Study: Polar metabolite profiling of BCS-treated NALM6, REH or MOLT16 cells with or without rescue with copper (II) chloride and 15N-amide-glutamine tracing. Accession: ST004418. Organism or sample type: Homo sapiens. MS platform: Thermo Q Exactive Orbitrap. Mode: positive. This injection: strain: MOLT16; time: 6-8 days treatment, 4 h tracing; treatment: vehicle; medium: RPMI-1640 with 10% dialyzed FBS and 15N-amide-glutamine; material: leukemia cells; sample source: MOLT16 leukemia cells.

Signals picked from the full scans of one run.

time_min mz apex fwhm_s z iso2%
14.58 130.098 7.5e5 26 1 -
14.58 175.127 5.8e5 21 - -
14.58 175.057 8.2e4 26 - -
14.61 146.165 8.1e5 52 - -
14.61 116.071 2.5e5 33 - -
14.61 229.091 1.7e5 20 - -
14.61 185.120 1.4e5 18 - -
14.61 238.114 1.4e5 23 - -
14.61 219.109 9.3e4 17 - -
14.61 371.211 8.4e4 12 - -
14.63 184.124 9.6e5 27 - -
14.63 88.076 7.4e5 9 - -
14.63 219.083 5.6e5 21 - -
14.63 207.109 3.9e5 20 - -
14.63 167.104 2.3e5 26 - -
14.63 175.129 2.2e5 29 - -
14.63 179.091 1.3e5 23 - -
14.63 235.056 1.2e5 20 - -
14.63 186.134 1.1e5 18 - -
14.63 175.180 9.4e4 23 - -
14.63 391.051 8.9e4 17 - -
14.63 175.144 7.6e4 15 - -
14.66 184.130 3.8e5 26 - -
14.66 175.125 3.8e5 20 - -
14.66 138.106 2.3e5 24 - -
14.66 253.096 1.8e5 27 - -
14.66 138.092 8.9e4 497 - -
14.66 213.075 8.9e4 18 - -
14.66 428.035 8.9e4 14 - -
14.66 259.074 8.3e4 17 - -
14.66 74.024 7.4e4 24 - -
14.68 175.112 5.2e5 23 - -
14.68 70.065 4.0e5 24 - -
14.68 185.136 1.6e5 21 - -
14.68 75.075 1.3e5 11 - -
14.68 157.109 1.0e5 12 - -
14.68 313.142 9.2e4 412 - -
14.71 187.132 9.9e4 27 - -
14.71 228.232 7.7e4 463 - -
14.73 143.155 7.7e4 415 - -
14.76 993.503 1.1e5 9 - -
14.83 521.065 1.1e5 20 - -
14.86 185.138 9.7e4 29 - -
14.86 185.121 8.7e4 8 - -
14.88 148.061 6.1e5 6 - -
14.88 166.071 6.0e5 6 - -
14.88 221.003 1.5e5 6 - -
14.88 232.081 8.1e4 11 - -
15.22 218.186 1.0e5 129 - -
15.24 184.181 1.0e5 465 - -
15.40 440.942 1.4e5 12 - -
15.47 403.043 7.5e4 19 - -
15.55 102.055 4.5e5 83 - -
15.65 120.066 2.9e5 204 - -
15.73 396.914 1.2e5 226 - -
15.83 456.938 3.0e5 20 1 9
15.86 434.955 9.9e4 20 - -
15.91 430.000 1.2e5 23 1 -
16.01 88.076 7.0e5 81 - -
16.32 207.098 8.5e4 40 - -
16.40 798.995 8.8e4 34 - -
16.45 180.045 8.1e4 242 - -
16.53 206.114 1.0e5 36 - -
16.55 278.902 9.5e4 233 - -
16.58 236.124 2.1e5 32 - -
16.60 391.959 8.8e4 289 - -
16.91 322.909 1.6e5 237 - -
16.91 276.195 1.5e5 494 - -
16.91 400.886 1.4e5 236 - -
16.91 315.173 1.3e5 341 - -
17.04 382.875 9.9e4 236 - -
17.09 226.180 9.5e5 498 - -
17.09 289.247 1.3e5 96 - -
17.12 244.190 6.3e5 497 - -
17.12 304.898 1.3e5 245 - -
17.30 172.134 2.3e5 480 - -
17.30 177.087 1.4e5 34 - -
17.32 88.076 7.5e5 204 - -
17.38 280.983 9.2e4 222 - -
17.43 198.149 8.2e4 464 - -
17.50 74.097 9.8e5 89 - -
17.58 164.103 3.6e5 53 - -
17.61 274.993 1.3e5 196 - -
17.68 256.983 1.0e5 234 - -
17.81 378.899 1.3e5 176 - -
17.84 233.967 7.8e4 153 - -
17.89 375.936 2.2e5 221 - -
17.89 311.944 1.1e5 204 - -
17.92 346.981 8.0e4 191 - -
17.94 351.936 2.6e5 193 - -
17.94 452.880 1.7e5 164 - -
17.99 122.006 1.0e5 230 - -
18.02 198.001 1.0e5 170 - -
18.05 97.991 8.8e4 358 - -
18.17 440.942 1.3e5 39 1 -
18.17 140.959 8.6e4 228 - -
18.30 244.932 1.3e5 234 - -
18.30 135.077 8.9e4 31 - -
18.35 297.959 1.9e5 164 - -
18.38 197.017 1.6e5 201 - -
18.46 221.017 9.2e4 236 - -
18.46 418.892 7.8e4 121 - -
18.53 374.902 4.3e5 144 1 -
18.53 143.040 3.5e5 239 - -
18.53 273.959 1.1e5 131 - -
18.53 119.040 9.4e4 127 - -
18.53 344.891 8.1e4 165 - -
18.56 422.866 1.1e5 83 - -
18.61 161.050 1.3e5 182 - -
18.61 438.840 1.2e5 111 1 -
18.64 296.925 2.4e5 59 - -
18.64 202.922 1.5e5 46 - -
18.66 186.944 3.9e5 42 1 13
18.66 362.897 1.1e5 15 - -
18.66 266.914 1.0e5 46 - -
18.66 202.934 9.4e4 31 - -
18.66 164.930 8.1e4 82 - -
18.66 400.855 8.0e4 17 - -
18.69 226.937 2.3e5 17 - -
18.69 218.949 1.2e5 25 - -
18.69 308.885 8.2e4 9 - -
18.71 358.879 1.5e5 11 - -
18.71 290.883 1.5e5 14 - -
18.71 356.855 9.1e4 12 - -
18.71 374.856 8.3e4 11 - -
18.71 396.847 8.1e4 11 - -
18.74 464.843 1.5e5 9 - -
18.74 398.871 1.5e5 11 - -
18.74 570.808 1.0e5 9 - -
18.79 119.086 5.0e5 415 - -
18.79 115.123 1.0e5 421 - -
18.82 200.184 1.2e5 520 - -
18.84 141.139 9.2e4 38 - -
18.86 288.195 1.3e5 252 - -
18.86 815.745 1.2e5 10 - -
18.86 970.740 1.1e5 9 - -
18.86 175.090 9.3e4 260 - -
18.89 112.112 1.0e5 7 - -
18.89 711.751 9.2e4 9 - -
18.89 845.269 9.0e4 12 - -
18.89 425.287 8.9e4 7 - -
18.91 168.954 1.5e5 7 - -
18.91 273.166 1.3e5 9 - -
18.91 89.107 9.0e4 10 - -
18.94 128.966 2.1e5 6 - -
18.96 128.946 1.0e6 23 - -
18.96 266.172 2.9e5 60 - -
18.96 217.105 2.1e5 12 - -
18.96 484.895 1.9e5 18 - -
18.99 74.096 9.2e5 64 - -
18.99 119.086 6.9e5 68 - -
18.99 274.924 4.9e5 7 - -
18.99 294.872 1.9e5 15 - -
18.99 147.169 1.4e5 18 - -
19.01 128.992 6.6e5 14 - -
19.01 84.964 5.9e5 13 - -
19.01 751.767 3.7e5 26 - -
19.01 128.916 3.7e5 10 - -
19.01 128.966 3.2e5 30 - -
19.01 169.980 3.2e5 32 - -
19.01 128.938 3.0e5 14 - -
19.01 72.757 2.6e5 19 - -
19.01 237.163 2.0e5 35 - -
19.01 82.089 1.2e5 9 - -
19.03 633.847 6.8e5 23 - -
19.03 656.830 4.2e5 19 - -
19.03 466.886 3.9e5 10 - -
19.03 332.868 3.8e5 30 - -
19.03 286.927 3.0e5 39 - -
19.03 843.297 2.6e5 7 - -
19.03 464.857 2.5e5 17 - -
19.03 179.064 2.4e5 529 - -
19.03 77.643 2.3e5 7 - -
19.03 70.753 2.2e5 19 - -
19.03 248.930 1.8e5 29 - -
19.06 718.798 8.8e5 20 - -
19.06 274.924 7.7e5 16 - -
19.06 593.832 6.3e5 25 - -
19.06 625.784 5.8e5 26 - -
19.06 531.832 5.7e5 16 - -
19.06 613.336 4.4e5 20 - -
19.06 168.953 4.4e5 28 - -
19.06 488.868 4.2e5 22 - -
19.06 770.306 3.9e5 28 - -
19.06 939.747 3.9e5 26 - -
19.06 740.781 3.9e5 20 - -
19.06 340.898 3.7e5 23 - -
19.06 381.902 3.3e5 22 - -
19.06 163.112 2.8e5 23 - -
19.06 226.905 2.7e5 13 - -
19.06 571.347 2.5e5 23 - -
19.06 976.661 2.4e5 12 - -
19.06 80.085 2.0e5 20 - -
19.06 88.978 1.3e5 9 - -
19.08 466.840 9.6e5 23 - -
19.08 559.854 7.7e5 22 - -
19.08 979.762 7.6e5 23 - -
19.08 128.963 7.1e5 30 - -
19.08 802.780 6.8e5 14 - -
19.08 583.809 5.7e5 19 - -
19.08 404.885 5.6e5 16 - -
19.08 888.736 5.2e5 14 - -
19.08 466.855 5.1e5 17 - -
19.08 340.863 4.7e5 26 - -
19.08 477.845 4.5e5 25 - -
19.08 781.298 3.6e5 28 - -
19.08 72.758 3.5e5 19 - -
19.08 709.779 3.5e5 28 - -
19.08 812.800 3.4e5 20 - -
19.08 593.329 3.4e5 20 - -
19.08 697.317 3.3e5 23 2 -
19.08 418.960 3.2e5 36 - -
19.08 311.218 2.4e5 33 - -
19.08 100.752 1.8e5 13 - -
19.08 75.200 1.8e5 23 - -
19.08 91.420 1.6e5 9 - -
19.11 875.770 1.1e6 17 - -
19.11 959.752 9.9e5 10 - -
19.11 274.894 9.8e5 29 - -
19.11 954.678 7.9e5 19 - -
19.11 946.787 6.4e5 22 - -
19.11 667.791 6.1e5 20 - -
19.11 590.855 6.0e5 19 - -
19.11 686.325 5.6e5 12 - -
19.11 398.883 4.6e5 19 - -
19.11 870.697 4.5e5 26 - -
19.11 739.310 4.2e5 20 - -
19.11 663.845 4.2e5 22 - -
19.11 644.337 4.2e5 22 - -
19.11 678.765 4.1e5 19 - -
19.11 854.289 3.9e5 22 2 -
19.11 82.026 3.8e5 28 - -
19.11 705.833 3.4e5 28 - -
19.11 896.281 3.4e5 13 - -
19.11 792.289 2.8e5 17 - -
19.11 633.345 2.8e5 12 - -
19.11 700.764 2.5e5 23 - -
19.11 317.914 2.3e5 12 - -
19.11 73.196 2.2e5 16 - -
19.11 79.646 1.3e5 26 - -
19.13 895.780 1.1e6 17 - -
19.13 833.782 9.6e5 20 - -
19.13 937.775 9.6e5 17 - -
19.13 866.753 8.6e5 22 - -
19.13 842.795 7.7e5 23 - -
19.13 729.790 7.2e5 17 - -
19.13 687.796 7.0e5 22 - -
19.13 497.856 6.1e5 20 - -
19.13 447.346 4.1e5 9 - -
19.13 413.265 3.7e5 38 - -
19.13 209.973 3.3e5 23 - -
19.13 624.327 3.2e5 17 - -
19.13 750.296 3.1e5 19 - -
19.13 972.716 3.1e5 19 - -
19.13 75.200 3.0e5 19 - -
19.13 70.315 3.0e5 26 - -
19.13 106.972 2.9e5 35 - -
19.13 79.647 2.9e5 25 - -
19.13 865.278 2.8e5 26 2 -
19.13 759.316 2.6e5 12 - -
19.13 70.315 1.7e5 26 - -
19.15 541.820 1.0e6 22 - -
19.15 605.791 1.0e6 22 - -
19.15 519.838 1.0e6 16 - -
19.15 749.795 9.3e5 26 - -
19.15 917.764 9.0e5 20 - -
19.15 948.760 8.9e5 17 - -
19.15 528.856 8.7e5 19 - -
19.15 488.841 8.2e5 20 - -
19.15 413.858 7.4e5 17 - -
19.15 910.719 7.1e5 13 - -
19.15 926.783 6.0e5 17 - -
19.15 932.701 5.5e5 22 - -
19.15 970.741 5.4e5 14 - -
19.15 655.329 5.2e5 13 - -
19.15 393.862 5.0e5 20 - -
19.15 728.319 3.8e5 23 - -
19.15 634.847 3.7e5 19 - -
19.15 907.272 3.6e5 7 2 -
19.15 532.833 3.3e5 19 - -
19.15 602.349 3.3e5 22 - -
19.15 949.262 3.2e5 26 - -
19.15 938.275 2.9e5 26 - -
19.15 382.903 2.3e5 26 - -
19.15 635.318 2.2e5 14 - -
19.15 105.042 2.1e5 29 - -
19.15 834.283 2.0e5 28 - -
19.15 98.310 1.8e5 26 - -
19.15 100.752 1.7e5 16 - -
19.15 85.219 1.5e5 28 - -
19.15 77.204 1.5e5 20 - -
19.15 107.641 1.5e5 14 - -
19.15 77.641 1.2e5 19 - -
19.18 791.789 9.8e5 20 - -
19.18 645.808 8.3e5 17 - -
19.18 813.771 5.9e5 25 - -
19.18 442.900 5.5e5 28 - -
19.18 594.832 4.7e5 16 - -
19.18 823.292 4.6e5 16 2 -
19.18 721.774 4.6e5 17 - -
19.18 897.753 4.4e5 19 - -
19.18 638.794 3.7e5 12 - -
19.18 801.309 3.6e5 10 - -
19.18 398.839 3.0e5 29 - -
19.18 793.762 2.8e5 10 - -
19.18 70.754 2.8e5 13 - -
19.18 422.884 2.6e5 22 - -
19.18 708.309 2.6e5 16 - -
19.18 981.734 2.4e5 30 - -
19.18 234.821 1.9e5 23 - -
19.20 487.842 9.1e5 25 - -
19.20 603.820 8.4e5 23 - -
19.20 274.897 8.1e5 28 - -
19.20 848.713 6.1e5 20 - -
19.20 84.964 5.8e5 17 - -
19.20 855.758 5.8e5 17 - -
19.20 128.944 5.6e5 25 - -
19.20 886.759 5.3e5 22 - -
19.20 637.793 5.1e5 23 - -
19.20 465.885 4.8e5 25 - -
19.20 991.758 4.2e5 14 - -
19.20 812.300 4.1e5 19 - -
19.20 104.008 3.9e5 23 - -
19.20 762.757 3.6e5 13 - -
19.20 193.131 3.4e5 29 - -
19.20 835.754 3.2e5 13 - -
19.20 77.643 2.7e5 9 - -
19.20 484.895 2.7e5 22 - -
19.20 718.829 2.6e5 28 - -
19.20 133.080 2.6e5 325 - -
19.20 717.327 2.4e5 14 - -
19.20 509.348 2.0e5 16 - -
19.23 435.853 8.7e5 22 - -
19.23 561.826 8.2e5 19 - -
19.23 169.949 7.9e5 30 - -
19.23 292.875 6.4e5 32 - -
19.23 426.867 5.7e5 25 - -
19.23 656.799 5.5e5 19 - -
19.23 739.812 5.3e5 23 1 -
19.23 572.805 4.6e5 32 - -
19.23 675.334 2.9e5 28 - -
19.23 611.865 2.3e5 22 - -
19.23 294.872 1.9e5 16 - -
19.25 969.773 3.7e5 25 - -
19.25 214.090 2.1e5 49 - -
19.25 199.144 1.7e5 46 - -
19.25 123.056 1.7e5 46 - -
19.28 862.806 7.2e5 7 - -
19.28 771.777 4.5e5 29 - -
19.28 128.968 3.4e5 30 - -
19.28 358.879 2.9e5 26 - -
19.30 128.961 8.8e5 30 - -
19.30 170.950 4.8e5 35 - -
19.30 234.901 3.7e5 33 - -
19.30 274.889 3.4e5 7 - -
19.30 316.919 3.1e5 29 - -
19.30 896.281 2.6e5 13 - -
19.30 340.853 2.1e5 10 - -
19.30 88.022 1.5e5 50 - -
19.30 203.223 1.1e5 12 - -
19.32 130.050 2.1e5 43 - -
19.32 802.813 1.5e5 9 - -
19.32 398.871 1.4e5 12 - -
19.32 329.004 1.3e5 45 - -
19.32 206.943 1.2e5 18 - -
19.35 102.055 4.5e5 45 - -
19.35 279.158 3.7e5 59 - -
19.35 136.062 1.7e5 45 - -
19.35 433.330 1.4e5 46 - -
19.35 163.133 1.4e5 40 - -
19.35 175.090 1.3e5 46 - -
19.35 184.181 1.2e5 40 - -
19.35 209.942 1.1e5 9 - -
19.37 129.139 3.7e5 97 - -
19.37 172.153 3.1e5 46 - -
19.37 378.878 1.9e5 18 - -
19.37 288.195 1.9e5 50 - -
19.37 195.123 1.4e5 40 - -
19.37 120.066 9.8e4 40 - -
19.37 172.142 9.0e4 40 - -
19.40 174.128 2.3e5 564 - -
19.40 292.907 2.3e5 23 - -
19.40 781.799 1.5e5 9 - -
19.40 200.184 1.4e5 15 - -
19.40 352.898 1.4e5 12 - -
19.40 823.292 1.3e5 7 - -
19.40 112.112 1.1e5 16 - -
19.40 269.099 1.0e5 37 - -
19.42 117.102 1.4e5 39 - -
19.42 762.759 1.2e5 12 - -
19.42 202.922 1.0e5 21 - -
19.42 425.286 9.9e4 7 - -
19.42 835.755 9.7e4 10 - -
19.42 943.687 9.4e4 13 - -
19.42 235.012 8.2e4 10 - -
19.42 170.118 8.1e4 36 - -
19.42 91.054 7.5e4 33 - -
19.44 327.007 1.7e5 7 - -
19.44 213.160 1.6e5 43 - -
19.44 296.130 1.3e5 37 - -
